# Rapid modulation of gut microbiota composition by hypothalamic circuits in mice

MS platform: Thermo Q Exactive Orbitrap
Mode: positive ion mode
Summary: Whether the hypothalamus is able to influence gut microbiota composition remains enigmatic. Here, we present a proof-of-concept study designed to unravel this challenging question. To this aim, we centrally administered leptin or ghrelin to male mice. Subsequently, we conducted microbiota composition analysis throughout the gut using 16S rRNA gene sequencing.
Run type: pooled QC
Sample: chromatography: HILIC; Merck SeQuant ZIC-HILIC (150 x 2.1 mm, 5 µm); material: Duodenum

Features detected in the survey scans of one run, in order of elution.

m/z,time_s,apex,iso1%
146.0188,696,3.0e5,-
90.9535,696,2.7e5,-
64.0291,696,2.3e5,-
90.9722,696,2.0e5,-
90.9822,696,1.7e5,-
284.9098,696,1.6e5,-
173.0297,696,1.5e5,-
269.1128,696,1.4e5,-
90.9703,696,1.4e5,-
162.0501,696,1.1e5,-
73.7334,696,9.5e4,-
784.8653,696,9.1e4,-
122.0575,696,7.8e4,-
123.9715,696,6.1e4,-
246.9329,696,5.8e4,-
308.9542,699,1.6e6,-
770.8505,699,1.4e6,14
577.9986,699,1.0e6,-
105.0461,699,8.2e5,-
158.9586,699,7.6e5,-
129.0658,699,6.8e5,-
90.9738,699,6.6e5,-
392.0338,699,6.1e5,-
512.9167,699,5.6e5,-
370.0520,699,5.3e5,-
90.9796,699,5.1e5,-
580.9045,699,4.5e5,-
105.0136,699,3.7e5,-
92.9808,699,3.6e5,-
105.0473,699,3.5e5,-
82.0264,699,3.4e5,-
226.9363,699,2.9e5,-
648.8910,699,2.7e5,-
460.0209,699,2.3e5,-
131.9978,699,2.3e5,-
158.9108,699,2.0e5,-
83.0402,699,1.8e5,-
528.0094,699,1.7e5,-
135.0028,699,1.6e5,-
420.8847,699,1.5e5,-
105.0700,699,1.4e5,-
804.8449,699,1.3e5,-
105.0331,699,1.2e5,-
62.9867,699,1.1e5,-
105.0504,699,1.1e5,-
192.0742,699,1.0e5,-
175.9541,699,9.9e4,-
286.9068,699,9.1e4,-
268.9615,699,8.0e4,-
200.9747,699,5.1e4,-
433.0925,702,1.0e6,-
64.0143,702,8.1e5,-
226.9423,702,6.0e5,-
191.1026,702,4.2e5,-
132.1128,702,1.7e5,-
218.9197,702,1.6e5,-
668.8690,702,1.4e5,-
64.0216,702,1.4e5,-
158.9522,702,1.3e5,-
64.0094,702,1.2e5,-
235.0663,702,1.1e5,-
243.9415,702,1.0e5,-
76.0388,706,5.1e5,-
230.0956,709,1.6e6,-
252.0775,709,8.4e5,-
369.0066,709,4.8e5,-
347.0248,709,2.4e5,-
179.0484,709,2.3e5,-
217.1046,709,1.6e5,-
278.2586,709,8.9e4,-
239.0135,709,8.0e4,-
81.0252,709,6.4e4,-
79.0431,712,8.7e5,-
144.9821,712,8.3e5,-
169.0583,712,7.5e5,-
117.0658,712,5.9e5,-
170.0923,712,4.6e5,-
325.0428,712,2.1e5,-
435.2712,712,2.1e5,-
107.9667,712,1.4e5,-
76.0215,712,9.1e4,-
77.0364,712,8.9e4,-
82.0526,712,8.5e4,-
357.2240,712,6.7e4,-
148.9933,712,6.1e4,-
476.3059,712,5.6e4,-
79.9897,715,1.4e6,-
173.0784,715,2.3e5,-
236.1491,715,2.1e5,-
140.0681,715,1.4e5,-
205.0819,715,1.2e5,-
521.5121,715,9.3e4,-
106.9505,715,8.6e4,-
388.2187,715,8.2e4,-
209.9459,715,6.2e4,-
141.1134,718,1.2e6,-
150.0137,718,1.1e6,-
191.1025,718,1.1e6,-
166.0532,718,9.3e5,-
374.2031,718,6.0e5,-
396.1849,718,2.6e5,-
218.0011,718,2.0e5,-
175.1075,718,1.7e5,-
177.0246,722,1.2e6,-
348.0700,722,7.4e5,-
88.0393,722,6.7e5,-
60.0447,722,4.9e5,-
116.0342,722,4.8e5,-
87.0553,722,4.3e5,-
360.1872,722,2.1e5,-
333.1765,722,1.4e5,-
276.1188,722,1.2e5,-
479.2974,722,1.1e5,-
157.0608,722,1.1e5,-
217.1546,722,1.0e5,-
179.1035,722,9.5e4,-
300.1551,722,6.5e4,-
158.1540,722,5.4e4,-
103.9552,722,5.1e4,-
130.0863,725,1.0e6,-
367.1431,725,7.5e5,-
173.0209,725,5.2e5,-
236.0698,725,4.3e5,-
467.2976,725,3.8e5,-
219.0975,725,3.1e5,-
341.1815,725,3.0e5,-
347.1921,725,2.1e5,-
327.1659,725,2.0e5,-
190.1186,725,1.6e5,-
216.9848,725,1.6e5,-
277.1027,725,1.3e5,-
246.0793,725,1.3e5,-
289.1502,725,1.2e5,-
74.0237,725,1.2e5,-
190.0474,725,1.2e5,-
133.0736,725,1.0e5,-
345.1750,725,9.8e4,-
598.3195,725,9.8e4,38
140.0107,725,6.6e4,-
133.0987,725,5.9e4,-
238.0992,725,5.9e4,-
601.3342,725,5.4e4,-
95.0573,725,5.1e4,-
141.1134,728,1.2e6,8
139.0552,728,6.4e5,-
178.0086,728,3.5e5,-
512.2577,728,2.8e5,55
248.1239,728,2.0e5,-
434.2241,728,1.1e5,-
439.2663,728,8.2e4,-
74.0601,731,1.2e6,4
244.1290,731,1.2e6,-
568.2910,731,6.6e5,27
90.0913,731,5.4e5,-
349.1714,731,1.8e5,-
148.0426,731,1.4e5,-
306.1292,731,1.0e5,-
369.2126,731,9.7e4,-
572.3391,731,9.6e4,-
304.1501,731,9.4e4,-
128.1434,731,4.8e4,-
123.0553,734,1.3e6,6
138.0913,734,1.3e6,8
221.1130,734,1.0e6,-
94.0621,734,8.7e5,-
244.0942,734,6.6e5,-
121.0648,734,6.4e5,-
146.0811,734,6.1e5,-
177.1022,734,6.1e5,-
136.0617,734,4.7e5,-
150.0760,734,4.2e5,-
158.1175,734,4.1e5,-
61.0399,734,4.0e5,-
160.0757,734,4.0e5,-
76.0758,734,3.5e5,-
116.1070,734,3.5e5,-
138.1157,734,3.3e5,-
266.0761,734,3.1e5,-
140.0817,734,2.9e5,-
115.0866,734,2.8e5,-
130.0975,734,2.8e5,-
127.0866,734,2.8e5,-
75.0553,734,2.6e5,-
329.2179,734,2.5e5,-
143.0815,734,2.5e5,-
128.1070,734,2.4e5,-
434.1876,734,2.4e5,-
120.1019,734,2.3e5,-
144.1019,734,2.3e5,-
284.6488,734,2.2e5,-
92.1102,734,2.1e5,-
157.0972,734,2.0e5,-
122.0712,734,1.9e5,-
87.0440,734,1.9e5,-
154.0974,734,1.8e5,-
200.1644,734,1.7e5,-
372.3102,734,1.7e5,-
186.1488,734,1.7e5,-
148.0968,734,1.6e5,-
126.0550,734,1.6e5,-
